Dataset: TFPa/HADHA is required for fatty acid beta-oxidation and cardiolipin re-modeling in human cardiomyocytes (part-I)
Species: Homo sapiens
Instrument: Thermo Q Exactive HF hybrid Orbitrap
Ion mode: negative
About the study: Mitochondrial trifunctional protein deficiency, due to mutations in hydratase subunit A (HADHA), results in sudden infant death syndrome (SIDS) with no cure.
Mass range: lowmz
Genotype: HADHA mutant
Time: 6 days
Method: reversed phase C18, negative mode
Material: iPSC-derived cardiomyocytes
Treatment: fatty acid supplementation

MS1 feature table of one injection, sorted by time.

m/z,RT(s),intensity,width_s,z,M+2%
156.980,376,1.9e5,7,-,-
856.644,376,1.5e5,3,-,-
898.656,376,1.5e5,6,-,-
508.350,376,1.4e5,8,-,-
677.537,378,4.7e5,5,1,-
816.614,378,1.6e5,4,1,-
860.580,378,4.1e5,5,1,-
663.521,378,4.1e5,4,1,-
830.629,378,3.2e5,5,1,-
119.024,378,2.6e5,43,-,-
159.066,378,1.9e5,29,-,-
846.564,378,1.9e5,5,1,-
311.169,378,1.6e5,3,-,-
836.537,378,1.5e5,7,-,-
595.551,378,1.4e5,1,-,-
863.557,378,1.2e5,5,-,-
134.894,379,2.3e5,5,-,-
133.040,380,1.3e5,7,-,-
810.521,380,2.0e5,4,-,-
834.565,380,5.1e5,5,1,-
120.056,380,4.5e5,156,-,-
450.315,380,3.9e5,54,-,-
820.549,380,2.9e5,5,1,-
493.359,380,2.2e5,11,-,-
188.140,380,1.3e5,4,-,-
212.015,381,6.4e5,5,-,-
807.633,381,4.2e5,4,-,-
703.568,381,1.8e5,2,-,-
837.538,381,1.5e5,5,-,-
212.097,381,1.3e5,6,-,-
792.614,381,4.0e5,4,1,-
1192.794,381,1.2e5,5,-,-
1132.773,382,1.2e5,3,-,-
806.629,382,8.7e5,4,-,-
898.656,383,7.3e5,4,1,9
648.567,383,6.7e5,4,1,-
155.893,383,6.2e5,4,-,-
152.389,383,6.0e5,4,-,-
155.897,383,3.5e5,4,-,-
152.393,383,3.3e5,4,-,-
